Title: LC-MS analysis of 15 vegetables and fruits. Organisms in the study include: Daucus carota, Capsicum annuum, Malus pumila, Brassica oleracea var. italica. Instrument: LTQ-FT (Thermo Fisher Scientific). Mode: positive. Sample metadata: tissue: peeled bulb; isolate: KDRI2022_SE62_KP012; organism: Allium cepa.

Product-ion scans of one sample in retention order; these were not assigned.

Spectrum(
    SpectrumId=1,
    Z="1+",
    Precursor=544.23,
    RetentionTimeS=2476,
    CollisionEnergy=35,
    msms=[(382.18,1.000)]
)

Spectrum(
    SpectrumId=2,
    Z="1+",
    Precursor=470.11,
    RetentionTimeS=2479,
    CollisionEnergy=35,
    msms=[(451.99,1.000),(380.15,0.151)]
)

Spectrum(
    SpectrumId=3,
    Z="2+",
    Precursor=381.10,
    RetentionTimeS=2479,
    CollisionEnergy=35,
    msms=[(414.03,1.000),(219.02,0.786),(316.58,0.671),(453.98,0.511),(178.95,0.355),(343.63,0.301),(308.05,0.273),(372.52,0.199),(129.98,0.181),(348.13,0.180),(161.91,0.174),(250.98,0.139),(632.20,0.134),(502.95,0.115),(512.05,0.103),(202.01,0.103),(264.99,0.091),(284.96,0.075)]
)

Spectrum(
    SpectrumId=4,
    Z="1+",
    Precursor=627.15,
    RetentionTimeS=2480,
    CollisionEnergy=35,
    msms=[(465.06,1.000),(303.06,0.585)]
)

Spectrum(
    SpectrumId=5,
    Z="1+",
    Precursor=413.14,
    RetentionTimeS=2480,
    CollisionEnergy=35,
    msms=[(251.02,1.000),(162.97,0.046),(394.98,0.042)]
)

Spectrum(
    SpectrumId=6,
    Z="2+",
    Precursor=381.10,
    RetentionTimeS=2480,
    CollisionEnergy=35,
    msms=[(414.02,1.000),(316.65,0.894),(219.01,0.777),(454.02,0.559),(178.93,0.415),(308.07,0.255),(161.87,0.216),(129.87,0.192),(343.61,0.190),(348.05,0.175),(415.01,0.159),(632.07,0.155),(372.41,0.130),(250.99,0.113),(512.02,0.108),(455.10,0.106),(503.10,0.100),(265.05,0.090)]
)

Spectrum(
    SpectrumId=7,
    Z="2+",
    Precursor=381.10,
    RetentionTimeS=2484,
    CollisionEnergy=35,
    msms=[(414.00,1.000),(316.57,0.807),(219.09,0.757),(454.01,0.613),(179.05,0.455),(308.06,0.322),(343.55,0.290),(161.88,0.205),(348.10,0.187),(632.04,0.179),(129.91,0.171),(372.78,0.154),(251.01,0.132),(264.94,0.125),(503.04,0.099),(201.96,0.085),(512.03,0.083),(372.16,0.078)]
)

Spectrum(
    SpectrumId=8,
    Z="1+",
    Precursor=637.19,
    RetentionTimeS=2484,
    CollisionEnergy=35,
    msms=[(605.90,1.000),(475.12,0.601),(538.96,0.497),(474.19,0.404),(616.69,0.390),(310.22,0.389),(297.09,0.303),(591.32,0.283),(427.55,0.277),(489.50,0.277),(561.66,0.221),(620.33,0.195),(554.77,0.195),(618.16,0.188),(619.15,0.184),(534.95,0.181),(607.51,0.168),(558.14,0.156)]
)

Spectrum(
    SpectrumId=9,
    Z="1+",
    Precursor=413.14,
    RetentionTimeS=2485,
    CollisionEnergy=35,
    msms=[(250.99,1.000),(395.00,0.071)]
)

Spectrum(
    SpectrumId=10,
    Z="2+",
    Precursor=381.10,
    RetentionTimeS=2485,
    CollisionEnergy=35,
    msms=[(414.04,1.000),(316.73,0.911),(219.01,0.717),(454.02,0.508),(178.93,0.376),(343.71,0.305),(308.05,0.291),(129.96,0.202),(161.94,0.178),(348.16,0.177),(372.56,0.152),(415.02,0.150),(632.04,0.123),(265.14,0.122),(503.08,0.116),(512.12,0.099),(455.02,0.089),(251.08,0.087)]
)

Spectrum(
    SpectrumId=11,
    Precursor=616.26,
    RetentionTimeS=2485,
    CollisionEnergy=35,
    msms=[(418.96,1.000),(193.06,0.465),(405.19,0.255),(209.10,0.210),(418.11,0.198),(387.32,0.197),(558.60,0.182),(190.97,0.168),(597.93,0.157),(591.33,0.145),(549.31,0.116),(422.91,0.101),(580.40,0.095),(401.14,0.078),(427.38,0.078),(435.15,0.073),(333.15,0.071),(226.08,0.064)]
)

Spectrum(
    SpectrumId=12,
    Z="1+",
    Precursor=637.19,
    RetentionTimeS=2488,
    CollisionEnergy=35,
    msms=[(475.20,1.000),(618.65,0.621),(627.43,0.416),(508.11,0.371),(613.60,0.369),(573.48,0.332),(263.91,0.257),(620.81,0.251),(606.35,0.247),(220.81,0.232),(544.70,0.222),(571.66,0.202),(530.46,0.172),(593.42,0.156),(289.25,0.149),(547.08,0.144),(384.27,0.127),(214.83,0.120)]
)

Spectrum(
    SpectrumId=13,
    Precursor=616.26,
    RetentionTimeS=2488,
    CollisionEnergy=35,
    msms=[(418.70,1.000),(192.90,0.339),(191.00,0.275),(387.13,0.205),(405.13,0.153),(545.58,0.122),(454.29,0.112),(317.51,0.103),(507.40,0.101),(580.68,0.084),(579.98,0.084),(381.42,0.082),(526.19,0.071),(598.30,0.055),(353.06,0.053),(309.13,0.049),(592.17,0.047),(437.94,0.045)]
)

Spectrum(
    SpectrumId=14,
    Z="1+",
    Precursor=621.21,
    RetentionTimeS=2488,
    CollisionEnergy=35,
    msms=[(459.12,1.000),(591.18,0.396),(381.12,0.230),(395.19,0.133),(393.13,0.128),(590.18,0.117),(411.16,0.115),(429.20,0.063),(367.10,0.053),(460.38,0.052),(204.95,0.046)]
)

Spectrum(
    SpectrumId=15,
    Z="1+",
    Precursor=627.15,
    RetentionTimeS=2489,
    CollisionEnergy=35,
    msms=[(466.13,1.000),(304.15,0.413),(303.05,0.377),(465.06,0.346),(499.16,0.265),(348.34,0.081),(609.58,0.058),(606.06,0.050)]
)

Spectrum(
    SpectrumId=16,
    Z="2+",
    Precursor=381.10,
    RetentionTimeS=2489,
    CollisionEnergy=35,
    msms=[(414.03,1.000),(316.57,0.894),(219.10,0.744),(454.03,0.524),(179.00,0.422),(343.72,0.337),(308.05,0.297),(317.22,0.251),(372.51,0.228),(129.89,0.215),(348.12,0.201),(415.02,0.194),(161.95,0.177),(265.17,0.140),(632.08,0.138),(512.12,0.119),(455.01,0.112),(250.95,0.110)]
)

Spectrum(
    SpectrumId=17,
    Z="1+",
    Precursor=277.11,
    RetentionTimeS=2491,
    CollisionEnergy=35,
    msms=[(259.10,1.000),(170.93,0.091),(235.17,0.053)]
)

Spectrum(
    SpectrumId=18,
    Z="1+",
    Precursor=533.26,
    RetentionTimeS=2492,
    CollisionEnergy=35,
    msms=[(371.22,1.000),(354.18,0.460),(312.14,0.430),(266.18,0.146),(516.32,0.115)]
)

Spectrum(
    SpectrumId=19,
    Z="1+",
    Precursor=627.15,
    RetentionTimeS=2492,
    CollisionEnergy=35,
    msms=[(466.14,1.000),(499.12,0.533),(304.09,0.477),(303.00,0.438),(465.15,0.402),(610.27,0.106),(218.99,0.057),(615.83,0.055),(396.10,0.052),(553.04,0.047),(474.47,0.044)]
)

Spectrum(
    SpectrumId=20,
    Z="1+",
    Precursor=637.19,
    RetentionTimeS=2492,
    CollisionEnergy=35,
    msms=[(489.34,1.000),(618.51,0.889),(575.14,0.791),(591.12,0.758),(555.53,0.714),(619.31,0.704),(531.13,0.566),(508.23,0.498),(607.24,0.479),(491.04,0.458),(539.76,0.399),(231.12,0.374),(538.89,0.367),(475.15,0.352),(469.56,0.327),(476.17,0.324),(522.11,0.312),(389.33,0.275)]
)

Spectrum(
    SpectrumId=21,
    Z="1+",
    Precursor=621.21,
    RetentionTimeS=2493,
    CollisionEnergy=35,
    msms=[(459.17,1.000),(591.26,0.274),(381.11,0.203),(411.19,0.114),(393.06,0.107),(589.98,0.091),(395.10,0.063),(368.04,0.048),(429.31,0.048)]
)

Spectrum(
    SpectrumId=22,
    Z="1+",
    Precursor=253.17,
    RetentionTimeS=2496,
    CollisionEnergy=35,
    msms=[(209.11,1.000),(192.05,0.054)]
)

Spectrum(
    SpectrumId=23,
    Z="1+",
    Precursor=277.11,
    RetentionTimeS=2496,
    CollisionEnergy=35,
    msms=[(259.05,1.000),(170.97,0.093)]
)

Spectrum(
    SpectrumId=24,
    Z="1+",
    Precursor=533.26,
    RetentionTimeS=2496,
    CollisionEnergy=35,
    msms=[(371.18,1.000),(312.13,0.463),(354.20,0.416),(516.32,0.170),(266.13,0.140),(372.26,0.045)]
)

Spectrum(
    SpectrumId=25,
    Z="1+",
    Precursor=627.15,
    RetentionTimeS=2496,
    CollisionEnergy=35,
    msms=[(499.02,1.000),(466.19,0.982),(304.15,0.473),(303.02,0.378),(465.38,0.355),(553.20,0.130),(219.09,0.072),(396.00,0.066),(415.21,0.050)]
)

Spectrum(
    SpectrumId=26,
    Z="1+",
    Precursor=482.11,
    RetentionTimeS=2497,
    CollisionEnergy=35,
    msms=[(392.11,1.000),(263.05,0.073),(305.12,0.041)]
)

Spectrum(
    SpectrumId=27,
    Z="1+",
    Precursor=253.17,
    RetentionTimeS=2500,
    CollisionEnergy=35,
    msms=[(209.07,1.000),(192.07,0.057),(111.93,0.040)]
)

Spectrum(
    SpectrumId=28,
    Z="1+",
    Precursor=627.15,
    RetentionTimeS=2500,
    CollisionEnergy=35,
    msms=[(465.16,1.000),(303.15,0.510),(497.06,0.157),(498.11,0.126),(609.11,0.056)]
)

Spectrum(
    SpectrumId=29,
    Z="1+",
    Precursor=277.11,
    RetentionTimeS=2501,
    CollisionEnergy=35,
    msms=[(258.99,1.000),(170.89,0.076)]
)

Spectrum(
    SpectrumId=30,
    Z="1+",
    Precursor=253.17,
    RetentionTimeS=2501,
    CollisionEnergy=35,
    msms=[(210.10,1.000),(209.34,0.135),(235.95,0.063),(193.08,0.044),(206.04,0.040)]
)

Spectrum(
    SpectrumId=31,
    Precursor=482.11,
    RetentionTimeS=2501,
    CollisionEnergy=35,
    msms=[(392.01,1.000),(263.04,0.117)]
)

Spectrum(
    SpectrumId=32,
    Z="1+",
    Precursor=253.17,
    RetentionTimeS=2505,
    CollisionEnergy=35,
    msms=[(209.10,1.000),(192.09,0.050)]
)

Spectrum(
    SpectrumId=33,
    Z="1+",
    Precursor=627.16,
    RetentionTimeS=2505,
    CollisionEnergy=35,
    msms=[(465.15,1.000),(303.02,0.642),(497.14,0.485),(498.10,0.276),(552.21,0.054),(405.15,0.049),(609.10,0.047),(551.06,0.046)]
)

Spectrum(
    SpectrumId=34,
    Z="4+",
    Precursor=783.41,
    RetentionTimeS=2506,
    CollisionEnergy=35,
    msms=[(1131.23,1.000),(1074.81,0.796),(816.69,0.776),(754.54,0.741),(873.38,0.550),(845.72,0.413),(863.70,0.375),(770.14,0.372),(496.39,0.291),(870.44,0.290),(684.38,0.235),(648.32,0.234),(1132.10,0.199),(931.92,0.191),(898.32,0.181),(597.31,0.167),(892.32,0.158),(834.45,0.157)]
)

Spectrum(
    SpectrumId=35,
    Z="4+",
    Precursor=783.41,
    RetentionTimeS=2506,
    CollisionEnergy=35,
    msms=[(1131.23,1.000),(1074.73,0.966),(816.57,0.757),(754.48,0.709),(770.10,0.439),(873.29,0.408),(870.31,0.351),(684.43,0.287),(845.55,0.273),(931.99,0.262),(496.39,0.247),(648.35,0.235),(863.44,0.200),(834.33,0.191),(852.37,0.167),(945.11,0.145),(666.37,0.142),(597.31,0.142)]
)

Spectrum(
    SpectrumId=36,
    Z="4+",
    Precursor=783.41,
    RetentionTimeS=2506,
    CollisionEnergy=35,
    msms=[(816.44,1.000),(1074.59,0.940),(1131.05,0.802),(754.40,0.745),(873.16,0.510),(870.41,0.409),(769.93,0.408),(892.15,0.334),(496.19,0.305),(863.54,0.295),(845.53,0.259),(834.36,0.250),(684.36,0.247),(666.36,0.183),(597.37,0.179),(478.27,0.173),(852.51,0.170),(648.39,0.167)]
)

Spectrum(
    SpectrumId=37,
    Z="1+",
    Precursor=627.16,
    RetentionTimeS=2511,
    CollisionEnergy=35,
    msms=[(465.16,1.000),(303.04,0.647),(497.08,0.185),(498.17,0.162),(421.97,0.046),(464.55,0.043)]
)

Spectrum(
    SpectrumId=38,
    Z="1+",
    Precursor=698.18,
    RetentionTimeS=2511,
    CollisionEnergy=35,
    msms=[(569.20,1.000),(494.16,0.150),(623.07,0.127),(394.16,0.082),(680.06,0.053),(319.09,0.048)]
)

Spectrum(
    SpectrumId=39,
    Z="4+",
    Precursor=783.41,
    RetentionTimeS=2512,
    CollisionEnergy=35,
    msms=[(1131.22,1.000),(816.54,0.836),(1074.71,0.647),(754.53,0.581),(873.26,0.533),(770.14,0.481),(648.39,0.326),(870.40,0.279),(863.60,0.246),(684.38,0.228),(845.59,0.220),(496.35,0.217),(597.41,0.197),(932.01,0.158),(806.64,0.115),(945.25,0.113),(898.33,0.109),(892.35,0.105)]
)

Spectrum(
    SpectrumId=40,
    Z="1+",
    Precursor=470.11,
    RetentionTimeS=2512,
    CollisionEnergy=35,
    msms=[(380.01,1.000),(340.85,0.363),(348.07,0.342),(452.06,0.220),(250.95,0.213),(219.08,0.155)]
)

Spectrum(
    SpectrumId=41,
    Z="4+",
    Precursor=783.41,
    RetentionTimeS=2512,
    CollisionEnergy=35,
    msms=[(1131.25,1.000),(1074.83,0.807),(754.58,0.536),(816.50,0.536),(873.25,0.398),(770.21,0.369),(496.23,0.245),(845.49,0.219),(648.29,0.204),(684.33,0.202),(932.19,0.199),(870.39,0.170),(863.59,0.162),(1132.08,0.154),(597.41,0.150),(716.85,0.140),(834.39,0.137),(807.23,0.134)]
)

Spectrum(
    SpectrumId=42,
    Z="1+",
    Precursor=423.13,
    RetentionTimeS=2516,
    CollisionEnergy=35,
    msms=[(261.01,1.000)]
)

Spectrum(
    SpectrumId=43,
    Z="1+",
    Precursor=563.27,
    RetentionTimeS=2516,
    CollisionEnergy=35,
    msms=[(401.20,1.000),(384.21,0.258),(342.20,0.177),(296.18,0.090)]
)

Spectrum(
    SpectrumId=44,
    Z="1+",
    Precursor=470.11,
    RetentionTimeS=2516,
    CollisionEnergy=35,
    msms=[(380.06,1.000),(348.17,0.490),(341.11,0.287),(250.98,0.262),(452.21,0.262),(219.07,0.183),(340.43,0.069),(217.03,0.043)]
)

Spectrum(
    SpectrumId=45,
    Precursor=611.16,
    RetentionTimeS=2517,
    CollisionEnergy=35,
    msms=[(317.16,1.000),(479.11,0.356),(448.95,0.296),(593.32,0.095),(478.50,0.061),(287.13,0.048),(328.28,0.044),(592.63,0.043)]
)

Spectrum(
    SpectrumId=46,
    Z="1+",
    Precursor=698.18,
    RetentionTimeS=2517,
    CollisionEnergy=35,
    msms=[(569.13,1.000),(623.04,0.188),(494.08,0.160),(680.11,0.096),(394.19,0.075),(374.03,0.050),(536.25,0.050),(319.20,0.041)]
)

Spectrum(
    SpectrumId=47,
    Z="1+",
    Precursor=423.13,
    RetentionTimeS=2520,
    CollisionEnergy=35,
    msms=[(260.99,1.000)]
)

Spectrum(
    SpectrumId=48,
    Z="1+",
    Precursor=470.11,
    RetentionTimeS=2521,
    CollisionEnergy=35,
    msms=[(348.16,1.000),(380.00,0.642),(451.92,0.496),(340.74,0.248),(250.99,0.183),(218.98,0.111),(323.01,0.048)]
)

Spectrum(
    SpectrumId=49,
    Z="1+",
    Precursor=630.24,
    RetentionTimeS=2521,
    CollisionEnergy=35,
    msms=[(612.00,1.000),(401.04,0.682),(249.06,0.644),(250.22,0.605),(500.90,0.495),(432.86,0.374),(209.06,0.299),(415.18,0.254),(229.24,0.249),(554.07,0.234),(616.93,0.229),(613.27,0.218),(250.98,0.204),(467.35,0.174),(483.05,0.144),(481.51,0.131),(355.39,0.121),(389.40,0.118)]
)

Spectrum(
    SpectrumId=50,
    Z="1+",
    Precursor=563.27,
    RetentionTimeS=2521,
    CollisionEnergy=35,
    msms=[(401.23,1.000),(384.28,0.276),(342.10,0.220),(546.30,0.060),(296.06,0.059)]
)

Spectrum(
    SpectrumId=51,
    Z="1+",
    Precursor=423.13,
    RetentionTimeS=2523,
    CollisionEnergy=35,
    msms=[(261.03,1.000)]
)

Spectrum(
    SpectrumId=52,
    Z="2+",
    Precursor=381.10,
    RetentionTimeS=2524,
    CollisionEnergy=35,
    msms=[(414.03,1.000),(219.01,0.805),(316.62,0.737),(454.00,0.552),(178.92,0.363),(308.12,0.232),(343.57,0.210),(348.06,0.209),(161.97,0.188),(372.47,0.179),(129.92,0.172),(250.94,0.150),(264.97,0.134),(632.10,0.131),(503.12,0.126),(202.09,0.092),(512.01,0.086),(245.00,0.071)]
)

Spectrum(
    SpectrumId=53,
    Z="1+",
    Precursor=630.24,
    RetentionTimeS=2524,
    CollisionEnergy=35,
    msms=[(612.06,1.000),(401.12,0.771),(433.19,0.765),(250.19,0.658),(209.11,0.369),(249.01,0.305),(331.30,0.268),(483.04,0.262),(526.22,0.261),(230.13,0.238),(402.08,0.205),(491.03,0.185),(415.30,0.174),(501.28,0.171),(251.15,0.171),(370.83,0.171),(622.00,0.166),(305.13,0.151)]
)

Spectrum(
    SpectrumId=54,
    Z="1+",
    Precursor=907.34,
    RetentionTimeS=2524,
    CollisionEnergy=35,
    msms=[(864.87,1.000),(835.24,0.678),(889.56,0.487),(482.28,0.394),(678.98,0.394)]
)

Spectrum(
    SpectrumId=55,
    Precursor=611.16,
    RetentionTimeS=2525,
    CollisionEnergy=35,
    msms=[(317.16,1.000),(479.09,0.343),(593.28,0.239),(449.01,0.215),(574.19,0.166),(554.04,0.110),(547.02,0.089),(516.03,0.086),(255.11,0.080),(592.33,0.080),(525.63,0.073),(287.09,0.073),(340.27,0.068),(536.77,0.064),(436.22,0.060),(461.16,0.057),(355.33,0.056),(365.34,0.050)]
)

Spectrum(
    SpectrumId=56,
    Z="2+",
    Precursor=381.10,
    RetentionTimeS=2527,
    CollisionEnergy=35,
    msms=[(414.01,1.000),(219.01,0.730),(316.63,0.665),(454.03,0.467),(179.01,0.345),(343.58,0.226),(308.09,0.217),(129.90,0.184),(372.45,0.173),(348.05,0.161),(161.87,0.155),(265.06,0.146),(632.11,0.133),(251.02,0.122),(503.00,0.120),(512.05,0.109),(415.14,0.092),(201.97,0.083)]
)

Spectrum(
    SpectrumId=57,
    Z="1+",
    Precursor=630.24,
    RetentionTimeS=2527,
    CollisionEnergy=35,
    msms=[(612.22,1.000),(433.24,0.630),(415.00,0.371),(401.11,0.327),(250.20,0.319),(405.13,0.310),(611.60,0.258),(209.10,0.244),(331.01,0.200),(501.24,0.192),(387.00,0.191),(249.11,0.190),(555.42,0.178),(268.55,0.174),(407.86,0.156),(610.27,0.154),(467.63,0.145),(500.57,0.142)]
)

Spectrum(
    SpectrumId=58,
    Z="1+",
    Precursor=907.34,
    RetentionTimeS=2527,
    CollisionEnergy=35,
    msms=[(778.00,1.000),(638.41,0.394),(708.01,0.393),(479.22,0.380),(671.37,0.327),(887.01,0.304),(459.15,0.286),(718.48,0.260),(824.47,0.193),(842.70,0.111)]
)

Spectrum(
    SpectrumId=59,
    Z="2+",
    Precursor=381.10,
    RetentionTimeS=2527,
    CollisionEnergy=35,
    msms=[(413.99,1.000),(316.62,0.933),(219.00,0.812),(453.99,0.508),(178.96,0.423),(343.72,0.303),(348.09,0.217),(308.09,0.208),(129.95,0.180),(372.53,0.175),(161.93,0.170),(415.10,0.148),(632.05,0.132),(265.06,0.130),(503.02,0.107),(201.90,0.105),(455.07,0.092),(251.05,0.073)]
)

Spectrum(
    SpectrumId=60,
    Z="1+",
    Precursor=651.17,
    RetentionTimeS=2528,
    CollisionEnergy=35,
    msms=[(521.87,1.000),(633.02,0.590),(372.14,0.274),(371.11,0.213),(603.16,0.212),(340.10,0.210),(339.07,0.188),(489.03,0.153),(614.17,0.121),(633.83,0.113),(577.56,0.101),(495.98,0.090),(575.96,0.086),(628.48,0.084),(593.20,0.084),(549.24,0.081),(306.07,0.079),(419.11,0.079)]
)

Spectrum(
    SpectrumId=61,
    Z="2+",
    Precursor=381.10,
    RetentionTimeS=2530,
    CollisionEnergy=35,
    msms=[(414.04,1.000),(316.61,0.842),(219.03,0.712),(454.08,0.526),(179.00,0.341),(343.67,0.273),(372.45,0.185),(308.13,0.180),(632.11,0.166),(348.08,0.164),(129.98,0.159),(161.95,0.147),(265.02,0.141),(202.05,0.112),(251.07,0.101),(503.13,0.093),(512.00,0.093),(285.02,0.089)]
)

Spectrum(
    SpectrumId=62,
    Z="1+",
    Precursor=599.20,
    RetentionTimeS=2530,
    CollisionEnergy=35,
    msms=[(563.10,1.000),(581.08,0.899),(461.02,0.204),(545.14,0.120),(478.98,0.119),(527.22,0.106),(515.08,0.057)]
)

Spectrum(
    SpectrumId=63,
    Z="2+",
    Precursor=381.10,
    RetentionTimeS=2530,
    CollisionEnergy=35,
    msms=[(316.56,1.000),(414.04,0.937),(219.11,0.801),(453.99,0.575),(178.98,0.451),(343.71,0.333),(317.27,0.243),(308.14,0.231),(129.98,0.226),(372.46,0.207),(161.96,0.199),(348.01,0.181),(415.07,0.171),(632.05,0.169),(265.12,0.138),(511.96,0.115),(503.11,0.113),(455.09,0.091)]
)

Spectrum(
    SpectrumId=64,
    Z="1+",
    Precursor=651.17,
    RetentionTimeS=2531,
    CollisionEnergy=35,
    msms=[(521.96,1.000),(521.09,0.803),(372.02,0.630),(535.35,0.592),(371.01,0.407),(633.00,0.376),(340.22,0.343),(339.03,0.223),(488.39,0.211),(307.02,0.166),(383.48,0.161),(489.32,0.159),(576.02,0.157),(536.20,0.144),(529.94,0.143),(506.98,0.128),(619.39,0.115),(321.18,0.110)]
)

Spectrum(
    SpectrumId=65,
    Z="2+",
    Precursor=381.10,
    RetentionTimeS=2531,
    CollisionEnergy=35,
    msms=[(316.73,1.000),(414.01,0.794),(219.06,0.770),(454.02,0.435),(178.97,0.389),(343.81,0.287),(308.08,0.224),(129.95,0.222),(317.64,0.208),(415.07,0.205),(161.93,0.181),(416.08,0.163),(348.06,0.158),(455.00,0.149),(372.49,0.140),(265.15,0.134),(632.08,0.116),(456.07,0.111)]
)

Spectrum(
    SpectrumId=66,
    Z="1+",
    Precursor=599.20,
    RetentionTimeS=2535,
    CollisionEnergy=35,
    msms=[(563.11,1.000),(581.01,0.794),(461.07,0.214),(527.05,0.108),(545.20,0.099),(479.04,0.098),(485.22,0.056)]
)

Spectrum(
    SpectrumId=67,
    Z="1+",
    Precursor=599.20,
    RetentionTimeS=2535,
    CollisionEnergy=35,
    msms=[(564.12,1.000),(582.08,0.837),(462.06,0.179),(546.10,0.109),(528.13,0.097),(480.13,0.085),(485.94,0.053)]
)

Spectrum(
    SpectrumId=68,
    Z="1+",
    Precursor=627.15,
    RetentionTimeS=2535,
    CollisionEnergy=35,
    msms=[(465.13,1.000),(303.04,0.600)]
)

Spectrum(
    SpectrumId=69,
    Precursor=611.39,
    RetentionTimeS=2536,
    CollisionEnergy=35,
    msms=[(255.05,1.000),(272.10,0.510),(593.36,0.355),(317.10,0.158),(368.27,0.111),(385.36,0.107),(226.96,0.082),(449.05,0.078),(479.04,0.063),(312.07,0.054),(340.07,0.046),(212.18,0.043)]
)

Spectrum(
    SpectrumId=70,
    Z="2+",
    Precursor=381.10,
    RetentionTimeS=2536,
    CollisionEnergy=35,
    msms=[(414.02,1.000),(316.55,0.988),(219.05,0.802),(454.05,0.646),(179.03,0.469),(343.76,0.368),(308.05,0.291),(372.47,0.256),(129.98,0.226),(348.06,0.209),(317.22,0.192),(632.05,0.191),(161.93,0.166),(415.06,0.159),(265.14,0.159),(201.98,0.123),(455.08,0.123),(251.07,0.122)]
)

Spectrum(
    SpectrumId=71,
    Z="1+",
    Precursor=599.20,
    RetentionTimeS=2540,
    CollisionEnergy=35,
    msms=[(563.10,1.000),(581.03,0.861),(461.12,0.198),(527.22,0.104),(545.18,0.095),(479.05,0.088),(485.18,0.050),(515.08,0.045)]
)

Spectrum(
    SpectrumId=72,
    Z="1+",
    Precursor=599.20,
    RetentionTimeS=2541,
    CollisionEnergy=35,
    msms=[(564.13,1.000),(582.09,0.926),(462.22,0.122),(528.09,0.109),(546.11,0.087),(480.09,0.076),(486.05,0.059)]
)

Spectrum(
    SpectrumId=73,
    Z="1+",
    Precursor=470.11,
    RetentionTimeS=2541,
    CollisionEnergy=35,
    msms=[(348.06,1.000),(380.04,0.588),(340.94,0.234),(219.07,0.153),(251.01,0.148),(452.00,0.105)]
)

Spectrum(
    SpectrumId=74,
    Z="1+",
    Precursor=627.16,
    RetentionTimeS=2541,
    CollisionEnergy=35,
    msms=[(465.15,1.000),(303.03,0.598)]
)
